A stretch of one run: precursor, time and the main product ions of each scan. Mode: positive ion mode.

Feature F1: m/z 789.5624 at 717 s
105.9146:29 133.1014:23 184.0729:39 196.1434:23 276.6918:22 294.2117:22 335.2595:30 337.2740:25 352.8407:23 357.2816:58 381.2490:23 397.2696:40 398.2827:26 401.8713:22 415.2794:89 416.2806:25 462.7276:24 512.9632:22 558.9767:24 569.4618:26 605.5283:28 689.5340:22 766.9852:22 785.4936:22 787.5295:24 787.5446:33 788.0114:41 789.5607:999

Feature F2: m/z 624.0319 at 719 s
269.9351:12 291.9388:11 329.9634:11 331.9566:16 351.9551:17 352.9414:13 393.9689:36 395.9680:14 413.9752:28 415.9712:17 455.9871:23 457.9856:15 475.9953:41 476.9948:11 477.9898:52 478.9808:15 540.0063:130 541.0021:20 558.0151:55 622.0282:999 624.0338:22

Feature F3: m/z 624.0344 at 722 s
125.9942:10 289.9436:13 290.9326:10 331.9532:16 351.9601:18 393.9715:36 413.9781:17 415.9767:17 455.9911:28 457.9831:12 475.9921:48 477.9868:45 478.9939:12 540.0071:122 541.0087:19 558.0155:34 559.0170:16 622.0289:999 624.0363:33

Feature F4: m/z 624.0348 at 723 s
289.9457:11 331.9527:14 351.9611:14 393.9716:22 395.9661:11 413.9789:20 415.9731:14 455.9868:26 475.9936:31 477.9892:43 540.0062:118 541.0022:14 558.0149:28 559.0160:13 622.0287:999 624.0363:38

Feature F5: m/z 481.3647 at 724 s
132.9800:129 157.0077:123 159.9918:127 165.1301:121 180.0694:111 181.0187:111 197.1310:113 207.1784:125 219.1723:144 227.0225:121 232.1249:131 255.9865:111 265.0707:125 266.9331:119 269.0826:111 276.9487:129 300.9773:111 313.0081:131 321.2017:160 345.2693:131 355.1389:113 359.1565:137 362.0022:125 370.2581:127 403.1168:137 479.3470:673 479.7268:129 481.3627:999

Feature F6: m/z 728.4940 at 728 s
117.0872:191 133.0992:85 148.0519:84 152.0696:87 175.1332:96 207.1041:84 247.2463:88 285.0916:88 309.2638:118 329.1546:103 336.1784:87 339.1790:104 341.2276:111 355.2558:95 356.2716:144 410.2650:129 422.7544:103 424.3517:88 445.2827:100 500.4911:91 514.4563:87 580.1115:87 591.5401:106 596.3439:91 611.9777:100 671.0962:85 685.4846:92 728.4948:999

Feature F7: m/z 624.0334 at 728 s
331.9536:17 373.9661:13 393.9731:35 395.9647:15 413.9767:19 415.9702:17 416.9648:14 455.9890:31 475.9930:33 477.0014:15 477.9883:56 540.0052:152 541.0151:13 558.0143:50 622.0283:999 624.0319:32

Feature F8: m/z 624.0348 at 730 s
331.9522:18 333.9498:12 351.9633:18 353.9577:11 393.9703:26 413.9788:22 415.9686:18 455.9873:30 457.9831:11 475.9943:34 477.9865:59 540.0045:128 541.0071:19 558.0153:49 622.0289:999 624.0308:29

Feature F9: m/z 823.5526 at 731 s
101.0639:161 117.0958:134 135.1144:173 145.0787:178 149.1339:142 149.8372:164 186.1232:176 202.9861:161 316.1074:139 319.0049:151 342.3000:139 352.2167:144 357.2753:169 361.2266:137 375.8821:142 401.1814:154 463.1002:154 465.1367:142 477.2848:144 502.2514:137 538.3495:151 542.0316:139 560.4976:203 568.6453:181 615.1624:173 714.2566:139 821.6162:210 823.5453:999

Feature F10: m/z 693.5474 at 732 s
95.0827:58 101.0578:58 146.0945:58 161.1381:96 162.1362:99 169.1284:60 229.1539:74 235.1854:63 245.1470:61 266.2808:97 281.2459:104 284.2867:73 326.3039:128 339.2706:90 357.2760:210 358.2730:113 440.3618:61 447.2839:71 484.3017:73 525.6846:59 533.3601:63 534.5203:84 545.6701:73 552.5314:999 553.5356:370 554.5392:170 575.2085:60 691.4846:85

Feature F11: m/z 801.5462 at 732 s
99.0829:114 117.0922:110 129.0706:118 137.1057:120 148.0010:116 158.0869:130 173.1299:126 175.0863:116 175.1260:120 184.0761:163 335.2084:116 350.3404:116 382.3027:128 395.2559:130 453.4206:126 454.2978:122 498.8050:120 525.5568:116 534.8181:118 538.5194:298 539.5178:437 579.4501:112 583.9910:114 599.2584:120 607.7018:110 757.9396:161 785.6440:114 801.5469:999

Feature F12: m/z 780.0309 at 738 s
117.0849:123 184.0626:119 187.1100:207 188.1022:117 204.1502:132 205.7743:130 234.1152:123 252.9072:115 258.1404:113 309.2240:117 343.2393:117 357.2818:138 359.0886:121 412.7801:121 419.7967:117 435.1151:111 549.3115:119 568.2084:134 613.4454:113 621.3378:119 650.1900:111 653.1570:123 701.2686:138 753.0599:115 761.4488:123 776.4776:140 776.9213:121 780.0241:999

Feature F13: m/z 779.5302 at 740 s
133.0876:170 137.1055:107 139.0466:136 144.0759:119 146.0078:127 173.1140:117 197.1142:103 227.7790:112 233.1721:107 251.1819:122 299.1855:105 300.9748:107 382.2363:103 445.3117:124 447.2415:102 447.2962:131 464.3340:95 464.7844:103 495.8089:105 497.3078:215 513.3730:97 623.4277:109 742.4366:100 771.1404:110 772.0250:98 777.1997:134 777.6395:102 779.5302:999

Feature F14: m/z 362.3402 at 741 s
90.9616:84 98.0593:81 105.0670:74 121.1029:85 123.0864:95 123.1152:86 125.1396:89 126.0884:134 127.0930:75 128.1001:82 135.0833:80 140.1057:101 150.1247:89 163.1540:80 167.1284:100 183.0137:86 186.1448:95 205.1609:163 209.1684:82 229.0755:78 238.2043:80 272.2504:80 321.2037:118 323.2289:121 339.2206:89 340.2242:78 341.2241:77 362.3407:999

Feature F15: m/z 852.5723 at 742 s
108.0844:163 140.0458:179 162.9075:179 175.1338:179 191.0370:166 197.1394:155 214.1688:149 230.1491:155 272.2077:171 287.1505:182 303.2026:155 310.0049:171 318.2587:171 361.2036:163 400.2732:152 457.7533:157 461.3114:215 510.0912:157 558.3508:217 585.3766:171 588.2500:152 625.4371:168 647.6044:166 680.8027:157 779.5195:152 796.1885:152 837.7681:155 852.5778:999

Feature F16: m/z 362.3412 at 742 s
91.9745:67 95.0886:85 96.0496:63 99.9684:67 123.1130:74 127.0908:86 128.1088:68 133.1015:79 135.0765:75 135.1182:73 145.0212:75 149.1339:110 154.0221:84 163.0098:63 165.1718:68 181.0536:65 182.1506:79 187.0067:68 207.9183:65 224.2129:68 227.8002:69 254.1337:81 294.8504:73 297.2062:85 321.2137:185 339.2274:65 359.2520:64 362.3412:999

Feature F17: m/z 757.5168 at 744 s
131.0706:44 165.1609:45 173.0959:44 175.1325:160 184.0724:149 191.0150:51 240.9429:43 426.2726:50 509.3007:43 521.2406:48 521.3629:48 524.3076:46 534.5328:50 534.5696:50 549.3444:45 561.3648:68 564.3347:54 569.8608:45 590.4728:49 621.4189:70 677.9863:46 702.7981:52 737.4964:47 753.4481:46 754.5495:88 755.5482:112 755.7989:51 757.5129:999

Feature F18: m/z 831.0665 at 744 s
129.1046:132 157.1057:142 162.1211:130 184.0762:180 199.0498:120 223.1324:128 243.2189:140 260.0723:146 289.2048:136 293.0930:122 410.1723:120 483.9865:120 485.1650:160 513.2924:124 580.3703:122 593.3926:134 635.1857:120 639.7230:132 665.4215:124 674.3560:140 756.3521:132 792.4589:118 828.4168:126 828.9382:130 829.0352:136 829.5239:605 829.5601:272 831.0581:999

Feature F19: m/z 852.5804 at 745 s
158.1845:135 171.1194:126 184.0731:214 186.1042:144 186.1286:175 198.1187:137 207.9958:130 219.1577:158 252.1736:144 277.2184:186 307.1662:151 339.2653:140 341.2587:154 345.2741:144 468.0255:130 480.2415:135 493.1098:135 501.7474:140 522.1588:133 550.9922:137 559.3484:128 596.4410:147 601.0479:130 622.1916:128 654.8013:128 820.6334:140 849.6112:200 852.5717:999

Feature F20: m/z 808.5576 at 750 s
108.0877:107 115.0694:86 141.1610:94 159.1396:95 160.1102:105 161.1140:110 227.0528:120 249.0638:95 301.1558:204 311.1729:86 313.2090:98 433.2643:89 441.3521:103 486.0289:97 550.5159:113 552.5317:152 594.2509:100 621.4073:88 634.4284:103 637.7110:91 645.1204:94 646.7794:91 751.8234:107 765.8941:91 779.8311:92 781.5159:98 782.7126:108 808.5489:999

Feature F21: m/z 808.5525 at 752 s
115.0843:60 157.1225:59 165.0920:60 184.0734:57 203.1080:66 213.0810:65 217.1705:63 232.1250:68 301.1515:62 301.2824:57 329.2051:61 357.2711:68 376.2486:76 399.3418:56 451.2449:63 467.3325:65 488.7750:60 497.8409:58 506.0451:63 549.6802:57 552.5301:222 621.4173:86 623.1500:60 704.1229:65 746.8796:75 752.5905:57 805.5945:70 808.5501:999

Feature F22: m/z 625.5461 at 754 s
115.0882:54 228.9072:38 269.9360:48 289.9429:39 291.9385:36 323.3096:38 331.9528:87 349.9711:39 351.9583:41 365.3156:51 367.3038:34 391.9758:49 415.9618:53 416.9724:37 455.9913:33 456.9940:38 458.9975:45 475.9938:75 477.9901:101 478.9826:42 540.0052:126 541.0101:143 558.0159:83 559.0163:39 622.0292:999 623.0319:796 624.0306:161 625.5478:65

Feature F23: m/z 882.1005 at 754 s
115.0717:114 119.0876:114 175.1415:134 179.1759:137 186.1203:126 197.1478:130 208.9899:128 233.1759:132 234.1852:116 245.1313:120 286.0488:124 298.9378:147 319.2820:130 331.2302:120 413.2451:139 457.0382:114 505.1633:120 579.3526:126 588.8197:116 618.3895:118 637.2083:126 661.0236:114 664.4204:114 756.4064:118 777.5478:149 783.4474:122 879.9158:114 882.0930:999

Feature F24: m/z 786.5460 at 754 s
100.8738:211 117.0923:320 121.1041:189 123.0379:192 137.1079:342 157.1261:167 166.1278:314 175.1310:623 184.0727:999 185.0783:328 195.1465:186 258.2012:195 284.0126:173 288.0348:173 292.1635:173 334.8986:173 367.2722:292 396.7805:206 446.8124:170 464.2784:214 516.5798:175 603.5324:312 731.8139:181 737.4941:175 767.4919:345 779.2473:195 782.1611:200 783.1633:170

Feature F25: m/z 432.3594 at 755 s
110.1092:115 123.0820:237 124.0488:117 133.9338:124 136.0868:148 138.0636:132 143.0910:122 146.1040:119 149.1313:165 150.0686:134 151.0745:550 152.0797:391 157.0999:122 164.0849:334 165.0878:307 166.1289:126 167.0675:126 175.0361:119 177.0875:266 189.0095:117 189.0929:303 191.1072:999 192.1138:152 213.0024:126 282.1407:136 295.2956:262 329.1071:138 408.1913:119

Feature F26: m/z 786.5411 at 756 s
100.0798:46 104.1116:57 175.1350:93 177.1221:50 184.0729:277 187.1115:50 197.1449:50 294.2012:50 371.2504:52 392.2069:52 415.3028:53 419.2747:60 439.3096:54 454.6670:54 472.9203:51 488.2336:53 504.2957:64 535.8400:49 564.3937:50 603.5344:62 621.4230:63 653.4033:52 658.3142:47 719.3978:47 728.2109:48 737.4941:54 778.9792:49 786.5345:999

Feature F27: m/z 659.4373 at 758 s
135.0810:159 135.1157:159 171.1192:162 303.2752:181 309.2063:181 317.2085:165 330.1949:201 347.0474:212 350.1948:167 357.2738:321 358.1537:167 396.2536:167 446.2613:179 448.3912:184 457.1486:167 476.3846:176 495.8044:165 530.9631:167 535.6234:170 543.0878:209 565.3179:179 569.8507:162 630.1241:181 638.7512:165 651.0831:223 656.9362:184 657.4221:254 659.4329:999

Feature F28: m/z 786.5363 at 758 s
97.0665:29 99.0848:30 115.0736:40 117.0848:45 146.1136:28 166.1264:31 175.1315:40 184.0716:140 186.1192:32 192.1360:30 195.1353:29 232.1188:30 244.1756:28 260.1363:28 272.1880:30 331.2216:38 331.6903:29 447.2990:49 467.1085:28 487.3282:34 498.8002:31 581.5403:27 603.5353:31 736.8170:28 737.5155:30 784.5729:38 785.0078:29 786.5373:999

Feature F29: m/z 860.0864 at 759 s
115.0800:68 117.0880:87 139.0748:79 145.0882:87 154.1084:74 165.0047:72 175.1326:90 177.0933:76 184.0652:80 195.1464:68 259.1678:73 343.2061:69 377.2218:76 394.2594:87 419.2626:75 492.3230:74 535.3287:72 558.7880:68 563.3615:78 564.9727:68 565.3464:73 597.7682:78 621.4485:70 690.8981:74 695.4847:68 707.0670:73 824.0627:69 860.0874:999

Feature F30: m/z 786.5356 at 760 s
90.0717:24 115.0817:26 137.1056:24 166.1264:25 175.1327:47 184.0725:81 187.1291:25 234.1122:24 240.0878:22 254.1431:24 255.1535:22 325.0583:23 345.2407:35 389.2531:30 411.2127:25 444.0738:23 447.2892:29 447.7174:22 449.3317:23 505.3314:67 531.0230:27 589.7035:22 605.5452:36 660.5530:23 706.9720:24 760.9284:28 780.3088:22 786.5366:999

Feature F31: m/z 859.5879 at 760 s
108.0906:78 117.9609:73 145.0906:80 157.0799:70 179.1253:70 183.1295:78 186.1231:97 195.1242:68 211.0984:97 215.1690:69 218.9868:64 233.1783:107 243.1039:64 288.1970:75 374.2977:97 382.2676:68 413.2047:70 537.3292:67 549.3721:66 621.4171:70 622.3998:81 630.4142:67 651.4236:81 701.3845:66 719.7291:68 806.1310:66 854.5140:77 859.5795:999

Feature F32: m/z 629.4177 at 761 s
103.0401:158 108.0869:171 116.0707:142 126.0295:149 133.0842:207 140.0623:149 146.9110:146 151.0772:162 151.1408:191 175.1363:239 245.1344:151 311.1623:164 313.2042:142 331.2115:236 333.2091:162 389.2405:218 391.2360:178 444.2039:144 485.3664:146 491.8022:142 563.3657:142 609.3757:153 622.4346:196 626.0246:175 626.5500:153 627.3889:142 627.7504:155 629.4114:999

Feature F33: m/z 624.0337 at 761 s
289.9420:18 291.9387:11 331.9566:15 351.9626:15 353.9526:11 373.9709:11 393.9695:18 413.9764:31 415.9731:29 455.9863:24 457.9814:13 475.9926:44 477.9887:50 540.0056:125 541.0089:24 558.0147:56 622.0281:999 624.0342:24

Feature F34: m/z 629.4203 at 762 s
103.0370:124 117.0893:178 157.0800:129 171.0699:119 211.0898:133 213.0896:113 233.1813:160 240.1064:119 250.9866:122 300.1848:115 333.2393:113 361.2151:115 375.2417:138 446.2406:113 447.2956:148 448.2946:113 469.8096:178 482.3109:129 493.3173:113 498.9827:122 505.3228:115 510.2846:155 519.9734:115 585.7380:129 597.3809:117 609.4102:195 627.4470:127 629.4208:999

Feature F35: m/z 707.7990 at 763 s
131.0748:142 166.0957:144 184.0734:165 185.0747:194 219.0987:135 262.1239:176 269.0255:153 295.0349:133 303.1714:140 312.1145:146 313.2022:142 336.7113:146 346.7845:137 383.6853:137 388.2207:169 495.3022:151 566.5651:199 625.5816:135 629.4153:133 652.7401:155 659.4232:146 667.9289:137 677.5093:181 677.8098:144 683.9377:142 686.9443:315 706.1151:201 707.7943:999

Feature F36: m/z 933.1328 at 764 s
107.0894:89 147.1065:110 159.1396:117 175.1363:96 240.9738:90 270.2282:141 273.2069:97 282.2479:87 305.9744:89 309.0911:94 309.2275:92 331.2267:90 403.3167:87 462.2695:92 494.1576:92 623.3903:104 679.0281:94 683.7920:101 705.4279:92 747.9731:94 748.4359:117 854.5336:111 857.1187:89 897.0839:108 911.5912:108 921.0979:96 931.6230:144 933.1329:999

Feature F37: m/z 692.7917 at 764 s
141.1305:193 163.1515:199 166.1290:196 181.0804:211 189.1601:193 195.1056:202 203.0170:196 215.1836:202 235.0541:187 236.0407:199 279.1968:193 301.7766:190 331.2195:185 347.0663:187 355.2581:401 361.2151:190 438.2841:193 460.2862:187 489.3119:190 528.5220:202 533.3371:269 552.5453:355 609.8722:231 652.4250:249 676.5152:243 689.5412:369 690.1873:308 692.7908:999

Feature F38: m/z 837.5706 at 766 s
115.0770:80 117.0909:85 148.9686:45 175.1273:58 204.8817:48 208.1334:46 215.1456:48 283.0153:67 293.1236:50 329.6818:57 375.2301:56 386.9825:49 399.3933:46 405.1869:48 429.2813:46 431.0521:60 466.0726:49 505.2886:87 506.2464:52 537.0616:45 655.5651:52 748.4520:47 792.8115:48 834.5449:60 834.8444:48 835.5460:51 835.9948:49 837.5710:999

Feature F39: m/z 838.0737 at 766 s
99.0826:44 161.1199:56 166.1233:40 175.1257:71 206.1466:40 286.0285:40 291.2083:42 307.6720:45 350.2024:43 375.2544:40 417.2479:50 445.2873:43 447.2979:40 506.3358:40 575.5048:54 613.9136:49 653.5395:40 706.9877:39 720.8239:40 726.7134:47 753.1307:44 794.9029:45 811.4341:40 834.5418:70 834.8498:65 835.5447:74 836.0393:40 838.0685:999

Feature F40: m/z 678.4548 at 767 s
149.1338:211 156.1062:195 243.2063:242 249.0637:233 264.2747:341 265.2565:254 266.2522:227 267.1615:214 331.2187:220 349.1938:211 352.1947:208 357.2787:999 358.2802:394 371.2352:205 380.7204:208 396.7408:236 417.7684:202 438.2966:199 482.3413:214 506.4901:242 506.7390:270 507.5009:195 523.3126:199 526.3233:195 538.5085:276 633.2155:220 674.1874:217 675.4401:264

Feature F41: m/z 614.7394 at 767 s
97.0659:147 115.0757:209 147.1209:124 151.0747:128 151.1041:120 215.1427:139 220.0394:120 277.0195:122 291.8539:134 295.0724:130 351.7310:139 351.9625:128 432.9300:157 440.7918:126 446.2614:120 449.2494:159 449.2863:132 463.2668:149 495.2596:128 505.3223:130 515.1739:124 559.9460:135 563.3546:126 601.0816:126 611.9034:130 612.2579:172 612.4500:155 614.7410:999

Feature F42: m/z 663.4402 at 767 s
107.9664:130 117.0863:242 178.1517:134 183.0595:134 201.1301:148 264.2685:136 265.2035:148 266.2449:132 322.6621:134 421.2499:186 465.2608:144 490.3118:138 494.4870:188 502.8622:154 505.3211:170 551.3656:200 585.7281:134 620.8862:138 622.0270:655 622.8718:140 644.3872:132 644.7712:132 651.4185:132 653.0857:140 658.4267:134 661.4514:178 661.7708:146 663.4415:999

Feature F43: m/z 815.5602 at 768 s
108.0780:49 146.1089:46 157.1025:40 184.0737:80 233.1767:90 266.2840:44 317.1839:43 326.2938:43 389.2440:61 421.0618:41 424.9258:42 445.2952:48 453.3315:42 552.5344:73 553.5300:48 554.5330:60 555.5610:42 564.3629:40 573.2626:41 637.1030:43 674.6891:46 729.4955:43 738.4999:54 751.4934:42 756.1599:43 807.7933:46 813.7662:60 815.5551:999

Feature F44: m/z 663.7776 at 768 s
103.0422:150 132.1022:178 163.1489:157 168.0559:159 177.1137:272 195.0020:164 267.1388:152 303.8441:155 389.2466:169 390.2468:253 405.2369:213 405.7384:157 421.2393:263 452.2770:162 455.7883:169 494.4744:190 494.5030:227 523.8242:162 527.3899:157 545.3865:152 564.3676:227 567.5540:255 596.3825:253 605.3980:150 622.0286:349 649.7346:197 654.9997:150 663.7696:999

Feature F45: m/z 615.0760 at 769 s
115.0395:92 117.0871:92 158.0393:95 188.1432:90 191.7722:100 233.1813:98 248.0190:95 265.1682:95 282.2044:90 291.2254:93 305.0908:100 359.1038:98 371.2468:98 382.3105:90 395.2439:92 402.2463:126 429.2773:101 431.2547:90 438.2839:95 475.3062:110 504.8235:93 505.3264:126 570.8588:97 582.3856:95 591.3918:98 603.4066:109 612.4719:113 615.0771:999

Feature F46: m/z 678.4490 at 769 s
147.0558:136 157.0576:132 161.1292:174 181.1902:132 191.0755:134 199.0807:130 203.0881:130 215.1791:218 243.1733:142 244.0451:136 247.2381:182 264.2712:427 275.2082:151 305.8874:128 357.2779:350 358.2905:270 359.2889:144 366.1566:132 383.1359:128 447.2793:151 454.0225:142 467.3109:182 488.4832:188 508.5005:145 634.2679:136 635.1654:145 654.4293:145 678.4487:999

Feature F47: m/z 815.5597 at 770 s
108.0844:33 117.0924:31 137.1090:30 148.0543:32 157.1225:76 175.1345:44 184.0728:75 207.9922:53 215.1465:32 216.1423:32 233.1739:56 284.8620:35 389.2420:39 392.7317:33 403.2169:35 448.2990:46 491.2157:31 505.3451:76 523.8110:36 552.5287:73 553.5342:73 563.3731:53 658.9533:31 679.4415:49 732.8754:43 756.9101:31 774.2281:34 815.5574:999

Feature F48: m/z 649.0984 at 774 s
155.0463:73 167.1464:72 182.9546:87 191.1196:75 238.1153:71 278.8345:72 317.1824:85 372.9783:78 383.1360:75 396.0793:74 413.0512:76 438.2895:144 524.8317:78 527.3240:75 563.3801:85 568.0426:94 581.3871:78 595.7267:73 600.0870:72 621.4186:87 646.1452:72 646.1785:108 646.4335:73 646.6767:76 646.7289:84 646.9313:96 647.0899:82 649.0964:999

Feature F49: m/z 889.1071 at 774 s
141.9554:81 165.0560:64 166.1265:82 168.1308:70 172.1101:122 180.1817:69 186.8869:75 230.1462:65 295.2025:73 363.1772:64 421.9690:64 489.0215:74 489.2547:71 535.3430:71 598.6058:65 619.0333:63 639.3354:64 639.4764:66 695.4520:63 726.4388:73 740.9850:69 742.5836:71 775.4911:78 777.5042:63 806.4987:90 881.9423:63 886.5703:73 889.1075:999

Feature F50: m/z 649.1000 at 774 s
108.0834:82 146.0945:97 162.9126:81 166.1291:83 174.0713:87 175.0600:82 175.1284:114 176.0541:82 198.0711:81 241.1066:88 367.1454:84 406.3240:82 412.1860:82 447.3050:94 488.3017:89 493.3042:109 495.9377:82 498.3162:83 504.3229:88 505.3246:168 559.3531:83 592.9562:84 600.4039:87 626.3187:91 635.1655:87 644.2007:88 647.4354:143 649.1024:999

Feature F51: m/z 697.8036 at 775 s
157.1250:100 166.0931:100 166.1264:112 170.0822:110 204.0877:104 264.2662:505 282.2766:193 313.2103:104 323.2571:151 337.1680:107 338.1993:104 347.2146:100 359.2207:115 390.9824:100 395.2700:107 407.2592:120 497.2949:104 505.4588:120 520.4863:120 520.5146:131 524.4962:121 533.3279:118 604.7323:113 644.4044:206 657.1867:124 679.1422:112 695.5158:435 697.7952:999

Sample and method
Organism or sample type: Homo sapiens
Mass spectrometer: maXis
Method: aqueous extract, maXis
Material: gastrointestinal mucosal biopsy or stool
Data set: Human dataset
Tags: Human, Gastrointestinal tract
